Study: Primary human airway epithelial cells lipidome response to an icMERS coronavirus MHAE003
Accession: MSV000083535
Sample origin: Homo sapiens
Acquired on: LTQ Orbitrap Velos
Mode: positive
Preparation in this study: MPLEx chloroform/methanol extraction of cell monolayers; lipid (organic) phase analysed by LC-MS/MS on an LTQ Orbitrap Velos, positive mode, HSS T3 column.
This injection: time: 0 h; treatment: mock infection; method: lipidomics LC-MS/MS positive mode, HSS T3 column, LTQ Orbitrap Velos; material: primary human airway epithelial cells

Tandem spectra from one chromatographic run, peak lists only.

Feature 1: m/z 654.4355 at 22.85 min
341.293 (100), 609.403 (64), 553.431 (43), 285.221 (20), 636.455 (14), 309.373 (7)

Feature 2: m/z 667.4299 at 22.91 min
649.591 (100), 609.628 (50), 517.517 (42), 482.590 (30), 650.682 (25), 658.688 (22), 632.629 (22), 635.542 (17), 648.622 (17), 618.233 (15), 622.651 (14), 607.689 (13), 582.277 (13), 555.658 (11), 631.656 (10), 604.629 (10), 610.529 (10), 476.557 (10), 573.635 (10), 611.546 (10), 621.607 (9), 576.694 (9), 591.671 (9), 569.709 (9), 605.672 (8), 529.120 (7), 485.512 (7), 464.553 (7)

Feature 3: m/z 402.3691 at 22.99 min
283.263 (100), 384.333 (19), 97.065 (7), 218.126 (7), 346.163 (6), 344.269 (6), 341.316 (6), 236.798 (5), 148.863 (4), 373.834 (4), 127.939 (4), 344.210 (4)

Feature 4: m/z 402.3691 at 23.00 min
384.409 (100), 385.410 (47), 344.425 (39), 357.373 (27), 356.661 (12), 367.405 (10), 323.390 (9), 370.384 (7), 365.285 (6), 181.193 (6), 358.369 (5)

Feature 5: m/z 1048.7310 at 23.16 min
1032.025 (100), 1031.366 (13), 353.431 (9), 441.483 (7), 723.658 (5), 310.046 (5), 1032.826 (4)

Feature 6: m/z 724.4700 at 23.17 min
117.091 (100), 184.073 (63), 175.133 (56), 233.174 (42), 115.075 (39), 637.344 (23), 157.122 (13), 99.081 (12), 681.463 (9), 108.085 (9), 283.264 (8), 291.219 (8), 447.655 (7), 133.085 (7), 598.775 (6), 122.942 (6), 346.830 (6), 476.868 (6), 690.061 (6), 181.157 (6), 388.787 (5), 290.759 (5), 154.853 (5), 110.109 (5)

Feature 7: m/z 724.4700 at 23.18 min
690.693 (100), 675.632 (93), 692.674 (49), 715.418 (37), 674.674 (21), 706.803 (19), 647.642 (10), 707.724 (7), 548.536 (6), 233.282 (6), 691.861 (6), 716.352 (5), 686.778 (5), 637.524 (4), 625.727 (4)

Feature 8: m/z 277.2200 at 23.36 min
175.187 (100), 259.327 (29), 163.186 (18), 175.790 (12), 135.087 (8), 149.155 (8), 165.164 (5), 137.183 (4)

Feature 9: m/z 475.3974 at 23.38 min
363.413 (100), 419.363 (18), 457.507 (7), 364.264 (5)

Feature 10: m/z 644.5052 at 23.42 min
644.507 (100), 532.383 (43), 583.516 (20), 558.444 (17), 446.318 (16), 490.385 (10), 445.315 (8), 489.378 (7), 460.413 (7), 476.316 (5), 140.107 (5), 378.261 (5), 377.253 (4), 138.128 (3), 475.314 (3), 502.382 (3), 379.264 (3), 557.442 (2), 531.373 (2), 491.389 (2), 530.449 (2), 588.441 (2)

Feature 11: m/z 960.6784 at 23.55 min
943.892 (100), 309.337 (53), 943.254 (18), 353.351 (7), 441.368 (7), 944.574 (4)

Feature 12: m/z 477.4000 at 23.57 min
477.405 (100), 364.278 (49), 322.279 (21), 363.274 (17), 461.379 (15), 321.276 (11), 365.281 (7), 209.151 (6), 404.358 (5), 210.155 (3), 462.382 (3)

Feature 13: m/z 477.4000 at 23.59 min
209.223 (100), 460.721 (83), 366.330 (33), 421.467 (13)

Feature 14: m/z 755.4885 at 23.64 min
283.263 (100), 284.266 (79), 146.982 (23), 133.086 (18), 215.128 (15), 572.480 (9), 683.049 (8), 662.633 (8), 99.044 (8), 90.004 (7), 453.526 (6)

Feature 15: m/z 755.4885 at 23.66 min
738.697 (100), 737.652 (66), 696.719 (34), 695.541 (23), 697.585 (13), 744.646 (10), 476.526 (9), 720.722 (9), 657.763 (8), 747.198 (8), 710.660 (8), 746.527 (7), 365.336 (7), 392.463 (6), 643.755 (6), 610.701 (5), 742.645 (5), 663.914 (5), 523.416 (5), 739.635 (5), 698.598 (5), 617.800 (5), 655.747 (4), 711.538 (4), 732.321 (4), 393.744 (4), 563.722 (4), 723.215 (4)

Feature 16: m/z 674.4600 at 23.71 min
601.427 (100), 657.620 (61), 545.461 (48), 656.867 (26), 639.656 (24), 583.580 (10), 665.823 (9), 616.659 (6), 615.529 (5), 527.490 (5), 184.060 (4), 600.114 (4), 655.644 (4)

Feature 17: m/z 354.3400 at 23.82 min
103.135 (100), 175.181 (60), 267.325 (11), 335.316 (8), 97.135 (8), 338.689 (4), 280.180 (4)

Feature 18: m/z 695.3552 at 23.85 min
677.526 (100), 678.702 (80), 631.692 (78), 687.227 (55), 684.463 (55), 676.668 (55), 632.743 (39), 646.873 (37), 592.580 (30), 552.819 (27), 510.650 (24), 608.085 (24), 397.328 (21), 637.591 (21), 536.534 (20), 618.702 (19), 571.801 (18), 509.709 (17), 184.190 (17), 639.708 (16), 611.696 (16), 413.424 (14), 650.746 (14), 533.689 (14), 635.934 (14), 604.832 (14), 504.031 (14), 599.723 (14)

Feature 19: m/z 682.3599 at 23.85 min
581.242 (100), 637.304 (53), 525.181 (15)

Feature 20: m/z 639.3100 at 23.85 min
583.249 (100), 527.186 (28), 582.246 (20), 639.312 (15), 526.183 (13), 394.089 (7), 395.092 (6), 393.086 (4)

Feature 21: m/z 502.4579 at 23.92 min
502.458 (100), 140.143 (23), 390.334 (16), 363.323 (13), 389.339 (5), 251.198 (2), 277.213 (1)

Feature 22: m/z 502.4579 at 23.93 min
390.470 (100), 140.153 (6)

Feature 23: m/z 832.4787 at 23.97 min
355.162 (100), 745.771 (52), 814.775 (32), 815.818 (27), 195.116 (22), 647.871 (21), 791.760 (18), 659.750 (14), 788.874 (13), 792.424 (13), 429.310 (11), 281.144 (11), 773.639 (11), 756.896 (10), 739.037 (9), 820.951 (9), 712.107 (8), 719.938 (8), 550.233 (8), 642.968 (8), 769.647 (8), 503.316 (8), 802.691 (8), 700.777 (8), 814.150 (7), 701.955 (7), 686.843 (6), 800.836 (6)

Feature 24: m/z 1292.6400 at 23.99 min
975.075 (100), 1275.016 (28), 1236.239 (24), 959.034 (22), 1260.944 (22), 892.716 (19), 749.593 (19), 1225.146 (16), 1231.632 (15), 610.566 (13), 1207.263 (12), 1218.508 (12), 1134.049 (12), 913.273 (12), 513.168 (11), 417.680 (11), 1064.031 (10), 1096.902 (10), 594.502 (10), 1085.664 (10), 877.778 (9), 663.734 (9), 1257.867 (9), 801.338 (9), 445.365 (9), 1241.038 (8), 451.398 (8), 290.982 (8)

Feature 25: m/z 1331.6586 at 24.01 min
695.521 (100), 1313.931 (96), 1255.833 (78), 1236.928 (75), 335.997 (74), 1285.281 (60), 1297.277 (59), 769.354 (55), 1315.116 (54), 707.023 (54), 1272.085 (51), 683.703 (51), 1000.813 (45), 473.033 (43), 1098.399 (43), 365.402 (42), 1220.173 (42), 1245.894 (41), 983.236 (40), 1051.033 (39), 744.802 (36), 749.888 (34), 1280.922 (34), 659.422 (33), 633.350 (32), 727.082 (30), 1282.236 (29), 320.318 (29)

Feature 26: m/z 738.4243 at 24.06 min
100.112 (100), 283.263 (58), 102.091 (23), 284.266 (22), 101.115 (16), 184.073 (11), 525.156 (10), 259.168 (8), 133.085 (8), 106.913 (8), 217.141 (8), 147.171 (7), 544.155 (7), 654.703 (7), 120.017 (7), 228.793 (7), 413.353 (7), 475.954 (7), 271.239 (6), 253.032 (6), 684.093 (6), 175.934 (6), 280.007 (6), 438.303 (6), 106.931 (6), 130.959 (5), 321.858 (5), 703.792 (5)

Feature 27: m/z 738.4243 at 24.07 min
283.341 (100), 693.626 (91), 720.475 (65), 639.667 (53), 721.743 (22), 704.878 (18), 637.676 (14), 689.716 (14), 680.528 (11), 703.817 (9), 682.538 (9), 729.811 (8), 697.613 (8), 675.802 (8), 681.537 (7), 702.230 (7), 664.504 (7), 708.496 (7), 544.561 (7), 576.655 (6), 678.793 (6), 650.327 (6), 727.045 (6), 694.352 (6), 715.835 (6), 706.737 (5), 638.547 (5), 582.464 (5)

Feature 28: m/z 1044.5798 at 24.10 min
1027.882 (100), 309.377 (23), 1027.170 (14), 1009.958 (11), 915.897 (7), 1009.270 (5), 327.257 (4)

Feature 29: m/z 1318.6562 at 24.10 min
1258.821 (100), 1244.732 (86), 1276.078 (78), 1189.084 (64), 1236.906 (63), 1301.638 (54), 1273.883 (54), 761.926 (45), 834.574 (42), 1207.327 (39), 609.339 (38), 1273.020 (37), 682.471 (36), 1032.430 (36), 828.994 (33), 1062.126 (32), 1288.171 (31), 630.529 (29), 563.849 (29), 660.503 (29), 1215.988 (29), 1296.512 (29), 1171.824 (26), 917.415 (25), 1208.662 (25), 593.233 (25), 856.420 (25), 1060.412 (24)

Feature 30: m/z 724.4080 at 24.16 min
706.765 (100), 637.645 (86), 705.626 (79), 625.810 (64), 707.818 (56), 661.264 (53), 715.834 (52), 692.618 (46), 689.761 (46), 647.765 (38), 680.771 (36), 665.574 (33), 702.427 (33), 675.670 (32), 690.737 (29), 709.143 (27), 592.557 (25), 616.593 (25), 687.846 (25), 599.660 (25), 688.940 (24), 341.044 (24), 666.483 (23), 541.616 (21), 603.801 (19), 514.847 (19), 282.337 (18), 400.894 (18)

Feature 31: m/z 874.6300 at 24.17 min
309.279 (100), 310.282 (94), 311.285 (43), 133.086 (22), 134.089 (5), 90.063 (4)

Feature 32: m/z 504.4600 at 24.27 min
504.465 (100), 140.143 (13), 391.337 (12), 141.147 (7), 364.326 (6), 392.340 (5), 390.336 (5), 341.305 (4), 365.329 (3), 363.323 (2), 120.966 (2), 164.008 (2), 461.263 (2), 142.151 (1), 251.198 (1), 252.203 (1), 389.338 (1)

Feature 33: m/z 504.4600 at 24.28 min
461.382 (100), 365.449 (70), 487.453 (50), 140.183 (45), 486.534 (31), 287.315 (22), 427.508 (17), 459.562 (16)

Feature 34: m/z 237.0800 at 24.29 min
195.088 (100), 219.256 (13)

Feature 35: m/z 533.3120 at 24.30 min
420.304 (100), 392.323 (71), 378.302 (26), 377.303 (23), 95.086 (19), 419.292 (18), 531.148 (17), 339.871 (16), 101.092 (14), 133.028 (14)

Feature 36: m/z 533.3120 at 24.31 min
515.609 (100), 421.692 (44), 514.834 (16), 525.118 (16), 516.549 (14), 474.835 (11), 431.840 (11), 497.957 (8), 457.324 (8), 460.418 (7), 491.344 (6), 476.540 (6), 393.711 (5), 499.736 (5), 458.736 (5), 379.690 (5), 361.427 (4), 487.475 (4)

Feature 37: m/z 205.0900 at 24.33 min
135.157 (100), 149.113 (73), 163.192 (37), 187.177 (20), 147.142 (14), 189.082 (13), 161.095 (11), 173.060 (8), 125.093 (7), 109.108 (7), 164.038 (5), 147.867 (4)

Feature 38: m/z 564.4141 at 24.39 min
480.510 (100), 508.496 (40), 546.571 (5), 481.470 (4)

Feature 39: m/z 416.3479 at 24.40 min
399.434 (100), 381.443 (17), 360.380 (9), 352.794 (7), 149.127 (6), 361.443 (5), 299.324 (5), 339.348 (5), 355.436 (5), 310.661 (5), 303.870 (5), 243.293 (4), 372.689 (4), 177.189 (4), 324.388 (4)

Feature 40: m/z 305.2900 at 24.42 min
249.302 (100), 260.072 (57), 245.122 (43), 205.251 (31), 127.099 (24), 247.285 (22), 263.095 (22), 246.134 (18), 217.210 (13), 292.132 (9), 289.096 (8), 243.234 (8)

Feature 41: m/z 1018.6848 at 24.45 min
309.372 (100), 1001.901 (15), 353.409 (11), 335.408 (5), 441.468 (5), 310.260 (4)

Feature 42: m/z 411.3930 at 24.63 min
393.388 (100), 104.919 (64), 123.117 (60), 327.080 (51), 103.919 (49), 320.756 (49), 217.016 (48), 154.809 (46), 124.146 (44), 100.016 (40), 128.137 (39), 250.950 (38), 111.116 (37)

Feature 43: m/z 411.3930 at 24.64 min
393.413 (100), 355.412 (27), 217.147 (12), 369.400 (10), 285.268 (7), 221.217 (6), 225.273 (6), 376.380 (5), 281.300 (5), 347.396 (4)

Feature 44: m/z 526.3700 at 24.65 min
184.073 (100), 526.376 (80), 104.107 (60), 185.077 (38), 186.077 (26), 105.110 (19), 508.366 (16)

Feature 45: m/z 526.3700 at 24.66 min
508.530 (100), 507.553 (18), 184.110 (15), 509.513 (8), 185.111 (6)

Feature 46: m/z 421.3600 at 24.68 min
403.491 (100), 385.444 (22), 279.263 (10), 265.315 (9), 251.303 (8), 293.324 (7), 277.346 (7), 404.361 (7), 209.183 (6), 386.424 (6), 361.447 (4), 223.132 (4)

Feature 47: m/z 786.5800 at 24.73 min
184.073 (100), 310.282 (74), 309.279 (66), 311.285 (38), 133.086 (9), 125.000 (5), 283.263 (4)

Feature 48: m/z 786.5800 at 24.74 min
769.761 (100), 768.788 (37), 310.383 (23), 309.373 (19), 311.365 (10)

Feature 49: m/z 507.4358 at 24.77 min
507.438 (100), 395.313 (57), 283.188 (26), 448.291 (5), 447.287 (3)

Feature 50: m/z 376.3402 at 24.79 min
131.049 (100), 113.117 (26), 331.369 (16), 83.070 (12), 359.426 (11), 99.079 (4), 293.309 (4)

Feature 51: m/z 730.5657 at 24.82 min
184.073 (100), 133.086 (95), 177.112 (24), 117.091 (13), 97.101 (8), 339.289 (6), 171.138 (4)
